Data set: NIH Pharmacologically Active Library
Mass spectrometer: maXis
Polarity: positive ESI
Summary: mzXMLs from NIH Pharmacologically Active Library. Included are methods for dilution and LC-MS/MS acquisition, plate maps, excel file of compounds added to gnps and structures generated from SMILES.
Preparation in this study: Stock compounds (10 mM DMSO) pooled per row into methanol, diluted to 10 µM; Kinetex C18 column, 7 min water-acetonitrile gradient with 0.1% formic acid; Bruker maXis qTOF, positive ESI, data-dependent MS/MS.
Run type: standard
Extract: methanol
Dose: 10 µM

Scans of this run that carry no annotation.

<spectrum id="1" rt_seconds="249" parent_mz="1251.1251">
<mz>62.041 123.061 132.982 135.007 174.900 192.124 193.150 257.747 260.840 330.148 331.151 332.154 337.266 429.975 494.792 708.134 755.762 940.597 969.481 1007.457 1028.783 1075.628</mz>
<intensity>17 13 14 13 12 16 14 12 13 100 33 23 13 17 14 12 13 14 13 14 17 16</intensity>
</spectrum>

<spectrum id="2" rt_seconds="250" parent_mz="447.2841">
<mz>100.078 116.046 132.086 148.111 185.951 205.912 208.931 236.972 243.059 251.045 290.878 311.823 318.875 335.135 358.276 360.797 376.958 411.954 447.289</mz>
<intensity>18 5 9 10 3 13 10 11 9 10 4 6 11 9 8 10 12 15 100</intensity>
</spectrum>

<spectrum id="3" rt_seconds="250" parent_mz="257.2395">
<mz>76.979 121.108 128.061 129.071 129.840 140.065 142.025 145.084 152.061 155.064 155.085 158.079 158.101 158.906 165.072 171.115 176.909 182.776 183.080 193.062 211.074 212.075</mz>
<intensity>16 11 16 12 11 11 11 11 37 12 65 11 15 11 20 11 11 13 14 30 100 29</intensity>
</spectrum>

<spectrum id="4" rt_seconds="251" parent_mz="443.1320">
<mz>71.958 86.912 100.076 101.078 102.082 139.898 143.094 161.038 178.943 182.050 196.034 215.036 224.895 244.049 285.173 306.023 318.029 356.042 357.835 361.349 386.118 439.820</mz>
<intensity>18 15 100 25 18 16 23 20 19 25 15 13 22 19 20 18 12 14 11 12 15 15</intensity>
</spectrum>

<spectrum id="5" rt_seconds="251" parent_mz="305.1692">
<mz>84.949 106.072 115.061 134.097 138.911 143.056 144.072 158.098 159.096 166.949 167.087 178.121 183.061 205.133 227.887 261.112 263.899 275.128 276.135 277.135 289.138 290.159</mz>
<intensity>36 24 23 26 30 24 27 26 23 27 26 29 28 24 35 41 24 73 100 45 25 27</intensity>
</spectrum>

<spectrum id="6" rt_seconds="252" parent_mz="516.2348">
<mz>133.032 181.066 193.062 211.076 212.082 235.183 248.297 258.786 261.010 276.136 277.135 289.130 289.153 303.166 303.296 304.084 305.174 306.184 317.174 340.354 497.236 498.234</mz>
<intensity>11 10 16 45 12 10 12 12 11 63 17 27 15 10 10 11 49 20 15 10 100 50</intensity>
</spectrum>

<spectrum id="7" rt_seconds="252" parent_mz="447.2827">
<mz>62.933 87.922 100.073 145.046 152.039 186.076 197.033 211.074 214.141 216.762 223.138 232.932 244.868 253.172 259.764 264.918 295.185 316.909 327.221 381.182 389.945 400.159</mz>
<intensity>59 58 61 100 59 65 50 65 47 56 80 29 65 68 53 77 45 47 62 50 47 55</intensity>
</spectrum>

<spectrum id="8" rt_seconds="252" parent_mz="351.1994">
<mz>128.041 140.145 148.873 149.055 159.036 170.194 181.945 202.113 210.149 210.921 211.071 212.073 212.920 223.063 242.919 275.942 276.134 278.108 280.132 305.174 322.176 338.418</mz>
<intensity>34 28 28 33 30 32 40 29 26 29 65 26 29 36 33 30 28 26 50 100 56 35</intensity>
</spectrum>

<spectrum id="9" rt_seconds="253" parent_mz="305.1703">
<mz>106.058 118.904 147.910 168.054 178.922 181.010 200.116 235.107 246.187 251.178 260.103 260.933 261.113 262.119 263.124 275.128 275.833 276.136 277.139 289.141 290.148 303.172</mz>
<intensity>3 3 3 3 3 3 3 3 4 3 3 4 22 21 5 21 4 100 22 8 5 3</intensity>
</spectrum>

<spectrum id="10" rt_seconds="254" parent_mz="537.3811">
<mz>80.893 140.063 184.962 272.077 274.849 283.304 283.720 291.925 312.203 316.757 325.872 327.161 328.150 329.146 330.686 332.949 345.156 360.896 361.236 374.921 515.239 535.349</mz>
<intensity>76 70 66 50 51 71 44 59 56 54 76 100 70 46 64 61 49 44 77 43 73 56</intensity>
</spectrum>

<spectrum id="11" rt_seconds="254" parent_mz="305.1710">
<mz>247.110 260.103 261.112 262.122 275.128 276.136 277.141 289.141 305.175</mz>
<intensity>3 3 19 14 16 82 20 10 100</intensity>
</spectrum>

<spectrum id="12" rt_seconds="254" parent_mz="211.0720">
<mz>105.034 115.052 127.055 128.062 129.066 133.026 139.053 141.069 152.062 153.070 154.075 155.062 155.085 163.053 164.060 165.070 166.074 167.050 168.057 193.064 197.057 211.076</mz>
<intensity>6 32 12 16 5 7 14 10 44 16 13 6 15 13 7 100 26 5 29 18 6 26</intensity>
</spectrum>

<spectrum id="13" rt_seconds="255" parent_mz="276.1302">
<mz>115.055 117.114 119.073 133.028 149.089 152.944 153.072 183.079 185.114 198.932 202.148 209.982 211.075 212.079 216.932 223.019 232.098 246.106 261.120 264.093 266.804 276.132</mz>
<intensity>27 22 29 24 22 25 21 59 29 52 21 22 100 28 22 23 26 20 21 27 24 94</intensity>
</spectrum>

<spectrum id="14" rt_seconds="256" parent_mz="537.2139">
<mz>193.095 233.051 233.945 323.244 327.159 328.150 333.091 345.171 346.162 350.166 361.123 383.089 384.068 387.007 404.771 408.339 418.501 438.040 497.240 515.248 516.240 537.218</mz>
<intensity>8 10 9 10 50 12 9 40 12 10 10 8 10 9 9 9 10 9 15 10 12 100</intensity>
</spectrum>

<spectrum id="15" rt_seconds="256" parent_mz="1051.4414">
<mz>136.073 327.156 328.165 345.167 346.178 432.873 515.246 537.224 537.688 538.229 539.228 759.027 828.873</mz>
<intensity>4 11 6 4 3 3 3 100 4 43 9 4 3</intensity>
</spectrum>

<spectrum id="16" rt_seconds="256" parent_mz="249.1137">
<mz>129.036 131.050 133.051 141.106 158.071 165.067 166.077 181.792 206.187 211.086 222.087 230.189 236.106</mz>
<intensity>40 45 39 29 53 55 100 34 62 41 47 39 38</intensity>
</spectrum>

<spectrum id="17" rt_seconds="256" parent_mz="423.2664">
<mz>121.073 122.076 132.102 163.080 189.023 194.114 204.980 208.115 211.072 213.138 231.148 249.937 251.920 261.902 271.874 278.092 278.125 295.199 305.182 306.167 314.197 359.113</mz>
<intensity>100 31 25 27 41 34 35 48 65 32 88 28 44 41 26 28 26 29 43 31 29 25</intensity>
</spectrum>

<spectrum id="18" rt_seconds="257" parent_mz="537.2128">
<mz>79.072 227.104 229.911 233.047 236.155 255.964 288.923 312.144 313.059 317.920 320.894 327.152 328.154 334.873 337.310 345.176 390.114 430.417 485.259 498.243 515.246 530.387</mz>
<intensity>33 25 31 33 26 22 20 18 25 31 24 100 25 22 24 37 27 21 20 26 14 28</intensity>
</spectrum>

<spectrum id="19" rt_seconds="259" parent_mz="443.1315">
<mz>58.947 61.977 71.890 100.076 101.082 140.068 146.081 152.951 179.023 212.082 227.134 230.165 251.156 267.097 286.075 299.951 323.230 333.214 337.852 366.003 372.874 414.484</mz>
<intensity>19 23 18 100 42 27 22 20 28 18 17 34 18 21 18 34 20 22 17 17 18 22</intensity>
</spectrum>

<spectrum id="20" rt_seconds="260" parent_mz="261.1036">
<mz>114.101 115.055 116.056 117.032 128.066 133.026 133.074 136.992 142.075 154.076 155.077 156.056 165.069 166.104 168.059 170.062 211.072 212.087 230.098 231.132 233.115 252.015</mz>
<intensity>45 39 46 62 44 39 44 45 41 100 40 46 78 53 39 48 78 41 54 40 67 43</intensity>
</spectrum>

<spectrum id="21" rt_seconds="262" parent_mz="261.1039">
<mz>47.001 76.997 123.110 133.035 133.078 134.031 152.061 153.072 155.078 165.070 166.072 167.077 173.008 185.908 193.075 202.126 203.032 209.000 211.073 212.090 213.077 225.251</mz>
<intensity>23 32 25 39 43 29 36 34 24 100 60 29 27 23 31 37 33 33 72 28 35 21</intensity>
</spectrum>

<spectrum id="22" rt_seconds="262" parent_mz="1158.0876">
<mz>88.003 112.050 154.098 237.110 237.150 238.111 238.193 241.082 243.124 451.878 453.957 612.578 639.151 663.891 719.824 810.875 866.615 943.995 944.967 946.032 982.752 1112.514</mz>
<intensity>9 12 8 100 9 10 8 13 10 9 8 9 9 9 10 12 8 8 11 8 13 8</intensity>
</spectrum>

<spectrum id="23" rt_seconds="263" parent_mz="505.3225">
<mz>145.104 174.129 175.140 188.916 210.052 220.831 254.082 268.087 269.102 290.872 301.079 306.881 315.104 316.111 331.244 332.212 366.811 370.897 386.005 406.439 446.933 451.950</mz>
<intensity>40 100 32 35 32 31 32 30 36 29 29 33 57 31 35 31 35 30 40 38 34 37</intensity>
</spectrum>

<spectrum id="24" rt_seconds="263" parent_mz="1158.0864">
<mz>107.969 136.952 148.941 187.804 231.744 237.107 238.115 241.066 261.145 285.947 343.218 643.940 648.297 654.688 706.960 712.288 763.564 804.761 863.120 884.809 891.565 944.017</mz>
<intensity>16 20 16 14 21 100 37 18 13 18 14 18 13 17 17 13 16 13 19 21 14 31</intensity>
</spectrum>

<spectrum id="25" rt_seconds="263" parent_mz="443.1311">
<mz>47.042 100.076 123.114 131.006 158.109 176.944 182.951 207.074 253.081 259.094 282.842 288.987 292.922 295.188 299.206 311.936 312.981 313.189 340.985 356.204 399.260 419.132</mz>
<intensity>42 100 24 41 38 29 30 46 17 34 37 46 25 30 26 37 25 32 36 32 39 20</intensity>
</spectrum>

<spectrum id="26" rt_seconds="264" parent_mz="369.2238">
<mz>95.086 103.975 120.081 128.059 132.070 141.071 143.838 152.063 159.021 161.124 165.069 166.076 167.085 168.085 169.062 169.095 184.113 185.125 214.920 272.173 283.050 328.869</mz>
<intensity>14 12 17 19 12 15 12 17 15 14 42 27 100 17 12 12 12 12 16 13 20 18</intensity>
</spectrum>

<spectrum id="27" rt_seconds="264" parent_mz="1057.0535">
<mz>129.988 136.055 136.076 154.083 307.034 498.066 540.399 578.690 597.728 665.647 682.732 691.261 705.748 734.919 749.680 756.666 797.156 833.016 852.412 932.582 943.976 944.075</mz>
<intensity>31 25 40 29 30 28 23 32 49 45 33 28 27 34 37 36 39 27 24 32 100 25</intensity>
</spectrum>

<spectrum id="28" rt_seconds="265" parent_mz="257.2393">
<mz>47.013 115.053 128.068 129.073 142.075 143.991 155.093 156.095 157.080 158.964 161.974 163.093 164.060 165.068 169.062 183.074 194.844 198.130 200.077 207.836 212.079 234.944</mz>
<intensity>47 58 53 66 50 51 81 95 52 51 52 51 48 98 57 100 74 60 66 56 77 67</intensity>
</spectrum>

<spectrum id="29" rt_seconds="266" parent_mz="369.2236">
<mz>82.950 111.932 115.055 129.070 133.076 151.804 152.064 153.063 165.070 166.077 167.084 168.092 185.913 187.878 199.137 205.927 227.083 228.125 261.187 271.959 280.167 297.093</mz>
<intensity>7 7 12 8 7 9 41 9 29 23 100 16 8 8 7 8 8 11 8 11 7 9</intensity>
</spectrum>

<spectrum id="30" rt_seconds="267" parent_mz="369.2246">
<mz>117.068 128.010 140.990 145.044 152.000 152.062 153.064 165.069 166.079 167.084 168.087 172.121 174.027 184.113 201.134 211.077 238.175 243.885 246.884 265.904 323.885 327.923</mz>
<intensity>5 5 6 5 7 22 6 23 15 100 21 5 8 5 5 5 5 7 5 6 5 7</intensity>
</spectrum>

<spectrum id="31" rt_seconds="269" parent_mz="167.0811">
<mz>105.943 116.061 128.060 139.052 140.060 141.070 151.052 152.059 153.067 164.071 165.072 167.085</mz>
<intensity>29 30 38 23 23 21 21 83 25 27 100 24</intensity>
</spectrum>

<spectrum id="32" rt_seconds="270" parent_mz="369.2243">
<mz>128.060 152.061 153.065 165.069 166.077 167.086 168.088</mz>
<intensity>5 24 4 39 8 100 25</intensity>
</spectrum>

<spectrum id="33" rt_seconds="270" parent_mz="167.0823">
<mz>102.046 113.032 113.965 115.053 122.059 122.988 126.060 127.007 127.050 128.064 130.147 140.929 141.073 150.053 151.054 152.063 152.086 153.074 163.061 165.070 167.086</mz>
<intensity>15 5 11 24 16 16 6 13 16 32 15 14 15 6 28 42 14 15 19 100 22</intensity>
</spectrum>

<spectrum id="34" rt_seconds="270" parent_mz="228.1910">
<mz>78.004 86.093 117.936 120.077 120.958 131.077 132.084 138.956 140.948 151.088 156.150 156.967 158.097 159.104 160.899 172.074 173.094 186.089 187.096 194.910 197.109 210.037</mz>
<intensity>5 5 41 45 34 44 32 11 43 37 42 31 86 35 35 53 30 48 100 40 39 31</intensity>
</spectrum>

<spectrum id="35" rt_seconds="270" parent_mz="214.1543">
<mz>69.993 102.010 107.079 108.107 128.059 129.063 132.079 136.973 146.067 147.125 155.073 155.902 156.079 168.079 170.104 171.103 172.111 173.105 185.116 189.074 199.101 214.156</mz>
<intensity>17 22 18 17 13 14 12 15 16 13 16 12 51 18 18 100 36 18 13 21 23 46</intensity>
</spectrum>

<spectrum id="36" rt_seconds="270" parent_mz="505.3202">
<mz>71.041 114.092 117.921 134.966 162.210 177.005 201.868 202.112 238.928 247.858 250.176 278.999 313.080 315.094 318.790 359.902 386.193 418.790 442.320 503.102 503.319 503.362</mz>
<intensity>32 40 41 46 29 32 29 38 32 26 42 30 39 40 40 43 25 27 27 29 100 45</intensity>
</spectrum>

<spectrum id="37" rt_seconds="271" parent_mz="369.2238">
<mz>152.061 165.069 166.074 167.086 168.088</mz>
<intensity>30 20 10 100 14</intensity>
</spectrum>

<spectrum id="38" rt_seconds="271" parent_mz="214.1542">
<mz>102.967 104.887 106.068 129.068 134.945 141.987 144.079 144.938 150.832 156.080 157.089 167.126 170.098 170.145 171.103 172.112 173.125 186.098 189.082 191.937 193.003 196.113</mz>
<intensity>21 26 9 27 25 10 33 25 22 37 28 28 100 9 79 22 25 37 28 23 22 29</intensity>
</spectrum>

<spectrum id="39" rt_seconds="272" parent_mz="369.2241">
<mz>152.062 153.064 165.069 166.077 167.085 168.089</mz>
<intensity>28 3 32 14 100 16</intensity>
</spectrum>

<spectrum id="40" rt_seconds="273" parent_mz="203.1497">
<mz>73.973 85.948 91.056 96.031 102.981 110.047 115.054 116.063 117.071 117.137 118.072 119.054 151.931 152.956 183.983 201.038</mz>
<intensity>13 10 24 18 17 13 100 5 47 3 79 13 20 14 10 13</intensity>
</spectrum>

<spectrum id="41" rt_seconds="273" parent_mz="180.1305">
<mz>107.015 120.041 120.059 136.075 136.992 137.047 152.066</mz>
<intensity>38 100 46 36 35 43 43</intensity>
</spectrum>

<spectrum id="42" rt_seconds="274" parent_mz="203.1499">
<mz>64.075 74.977 89.029 91.055 105.076 114.024 115.054 117.070 118.068 132.971 138.967 157.015 172.056 172.953 188.870 201.012</mz>
<intensity>18 13 12 46 16 16 94 100 19 15 15 12 18 12 14 14</intensity>
</spectrum>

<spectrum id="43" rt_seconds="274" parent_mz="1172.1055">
<mz>45.949 132.952 183.094 251.124 251.181 252.130 253.123 255.203 269.140 480.303 563.186 620.217 647.096 660.644 736.650 759.730 764.835 813.241 838.205 870.286 943.988 1003.261</mz>
<intensity>13 12 10 100 11 14 12 16 11 10 12 15 10 12 13 14 11 13 10 11 26 14</intensity>
</spectrum>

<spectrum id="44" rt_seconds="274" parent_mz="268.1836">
<mz>62.087 79.086 113.958 120.966 153.069 155.068 166.075 167.005 167.077 168.077 179.015 184.110 189.121 194.069 195.083 197.132 198.119 226.096 228.119 240.737 262.114 265.061</mz>
<intensity>53 81 62 34 64 69 64 79 95 43 71 78 66 78 100 90 95 90 36 52 64 74</intensity>
</spectrum>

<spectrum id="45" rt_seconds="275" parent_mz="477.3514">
<mz>62.084 114.058 136.964 141.002 158.059 214.917 230.962 240.904 250.019 250.176 251.124 251.180 252.185 263.059 269.140 285.183 360.831 360.915 399.165 415.903 429.113 475.331</mz>
<intensity>11 11 11 10 11 11 10 9 8 100 34 19 8 9 13 9 8 11 8 10 9 9</intensity>
</spectrum>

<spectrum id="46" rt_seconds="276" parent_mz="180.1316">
<mz>109.001 120.044 123.083 130.076 131.175 134.954 137.049 149.113 151.027 152.069 152.986 163.971 165.069</mz>
<intensity>22 100 35 28 29 22 64 23 21 22 33 22 21</intensity>
</spectrum>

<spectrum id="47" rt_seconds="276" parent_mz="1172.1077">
<mz>63.903 85.970 107.019 154.914 249.138 250.176 251.017 251.124 252.131 253.144 253.812 263.062 437.049 574.870 596.263 666.838 678.639 732.810 860.736 876.704 923.680 943.981</mz>
<intensity>19 13 13 9 10 28 14 100 10 10 9 10 12 10 11 14 10 10 13 10 10 14</intensity>
</spectrum>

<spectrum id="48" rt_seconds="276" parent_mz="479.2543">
<mz>156.076 167.081 168.087 193.889 202.157 210.132 219.042 234.152 241.102 250.044 250.179 251.122 251.181 252.125 252.182 253.128 266.148 284.159 293.208 306.888 309.186 353.167</mz>
<intensity>11 12 13 14 9 9 9 12 9 12 100 24 18 33 13 11 11 11 13 9 11 10</intensity>
</spectrum>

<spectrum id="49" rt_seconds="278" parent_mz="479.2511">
<mz>51.993 88.986 90.983 128.925 135.146 144.074 158.928 168.090 172.853 188.826 202.105 250.135 250.178 250.214 251.126 251.178 252.129 257.162 327.098 329.063 338.818 340.325</mz>
<intensity>8 7 6 7 8 9 7 6 7 6 5 7 100 14 54 14 8 7 7 6 6 6</intensity>
</spectrum>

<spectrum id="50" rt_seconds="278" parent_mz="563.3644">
<mz>250.184 253.125 273.175 275.995 296.201 329.244 333.196 337.105 337.204 346.711 347.148 388.068 391.692 411.102 415.919 429.851 505.234 505.319 522.418 552.238 560.770 561.005</mz>
<intensity>58 66 55 61 67 77 66 84 84 63 77 61 63 53 100 72 77 67 61 64 73 55</intensity>
</spectrum>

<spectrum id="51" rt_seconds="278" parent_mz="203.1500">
<mz>49.941 57.962 84.901 89.068 91.054 92.055 92.905 101.952 114.099 115.008 115.055 116.058 116.877 117.069 117.975 118.072 122.101 131.003 133.030 141.019 156.885 175.101</mz>
<intensity>7 9 5 7 20 7 7 6 7 6 89 22 6 100 6 6 8 6 6 6 7 8</intensity>
</spectrum>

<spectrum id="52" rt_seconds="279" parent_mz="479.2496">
<mz>79.088 102.004 132.925 132.991 137.101 146.883 160.060 160.077 165.141 167.082 169.214 250.177 251.124 251.177 252.176 310.178 359.215 360.129 361.172 378.173 379.382 380.173</mz>
<intensity>12 11 17 13 14 12 9 11 12 22 9 100 27 15 10 9 9 9 9 10 11 11</intensity>
</spectrum>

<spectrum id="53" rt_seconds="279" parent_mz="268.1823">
<mz>110.976 121.093 130.083 143.044 143.070 156.024 168.072 169.082 183.104 184.092 184.119 195.102 196.111 197.110 198.111 199.118 201.074 210.029 211.118 212.090 223.096 238.113</mz>
<intensity>43 48 48 51 50 54 88 53 56 100 67 56 44 66 52 62 54 68 63 56 46 48</intensity>
</spectrum>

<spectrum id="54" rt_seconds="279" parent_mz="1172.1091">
<mz>183.069 199.967 221.153 250.177 251.124 251.178 252.119 286.139 315.168 390.126 390.889 475.808 538.384 626.698 635.709 748.710 782.656 815.274 818.767 838.413 893.396 943.940</mz>
<intensity>25 30 21 50 100 25 28 31 31 20 26 23 23 25 21 28 38 21 26 23 27 25</intensity>
</spectrum>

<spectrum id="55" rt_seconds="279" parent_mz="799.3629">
<mz>117.069 167.084 169.082 251.124 261.049 261.892 262.050 284.152 291.180 291.208 292.170 343.247 365.201 367.221 368.223 431.151 432.161 433.151 435.147 534.797 694.536 737.992</mz>
<intensity>30 88 19 18 22 18 26 24 24 23 19 34 21 100 63 98 32 57 24 21 23 21</intensity>
</spectrum>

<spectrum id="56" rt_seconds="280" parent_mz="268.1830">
<mz>107.083 115.049 117.940 127.021 141.059 144.082 147.978 157.082 159.092 161.984 167.070 168.082 183.053 183.090 184.092 196.107 197.107 198.117 199.114 207.105 211.051 240.074</mz>
<intensity>53 56 64 67 49 46 53 54 44 47 51 67 88 100 52 53 60 44 68 44 54 52</intensity>
</spectrum>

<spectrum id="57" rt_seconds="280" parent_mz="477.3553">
<mz>76.012 145.032 163.078 173.115 211.074 227.113 247.135 250.178 251.178 251.185 258.803 275.205 276.908 304.185 313.200 321.921 345.978 349.009 373.882 389.167 419.214 442.957</mz>
<intensity>17 17 14 19 16 14 15 100 14 16 15 18 17 18 14 14 12 20 15 12 16 16</intensity>
</spectrum>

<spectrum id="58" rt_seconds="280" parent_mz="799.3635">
<mz>137.134 165.074 166.070 167.086 168.089 221.989 236.856 250.179 263.060 264.055 333.978 367.217 368.216 431.154 431.245 432.166 433.155 434.149 507.675 514.104 596.658 786.911</mz>
<intensity>11 13 12 32 19 11 12 12 11 13 14 100 21 66 12 19 20 13 13 12 13 11</intensity>
</spectrum>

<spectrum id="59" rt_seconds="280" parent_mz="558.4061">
<mz>80.048 120.933 131.841 237.144 238.086 245.305 250.179 253.081 264.883 268.113 311.111 336.047 346.189 348.177 349.184 386.345 392.264 412.791 442.986 463.267 504.281 539.285</mz>
<intensity>53 82 67 65 84 51 62 60 80 51 67 84 69 67 64 71 100 80 58 69 71 58</intensity>
</spectrum>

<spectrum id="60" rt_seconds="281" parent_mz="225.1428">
<mz>71.894 105.070 119.084 126.967 127.079 128.064 131.079 132.059 133.078 133.103 135.083 137.148 139.080 150.065 155.075 167.067 171.105 177.090 195.103 196.121 210.125 225.146</mz>
<intensity>23 18 16 19 21 16 18 18 19 16 15 18 20 16 20 20 68 38 56 19 78 100</intensity>
</spectrum>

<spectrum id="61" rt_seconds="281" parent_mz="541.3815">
<mz>77.934 95.012 117.088 167.086 168.085 169.979 201.145 236.929 250.144 255.063 284.146 284.998 300.968 319.003 386.467 400.896 404.479 414.974 426.351 433.938 442.488 451.992</mz>
<intensity>41 48 32 100 32 38 41 38 34 35 33 33 47 33 44 34 36 34 32 34 43 38</intensity>
</spectrum>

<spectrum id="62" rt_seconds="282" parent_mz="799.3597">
<mz>152.064 167.086 168.092 173.102 261.042 285.116 291.179 306.916 313.066 348.024 367.217 368.218 369.239 430.508 431.155 432.155 433.156 434.151 450.922 452.843 568.389 607.745</mz>
<intensity>10 42 11 9 11 9 12 11 9 10 100 15 11 10 65 29 42 10 11 9 9 12</intensity>
</spectrum>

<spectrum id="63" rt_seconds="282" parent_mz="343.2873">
<mz>68.959 95.084 96.936 109.098 140.912 145.048 154.071 181.095 183.174 199.059 226.121 240.231 241.237 247.150 264.122 266.132 268.175 268.928 280.087 299.148 326.206 326.257</mz>
<intensity>11 10 13 13 11 15 11 9 12 11 8 100 9 8 7 9 14 13 9 16 9 6</intensity>
</spectrum>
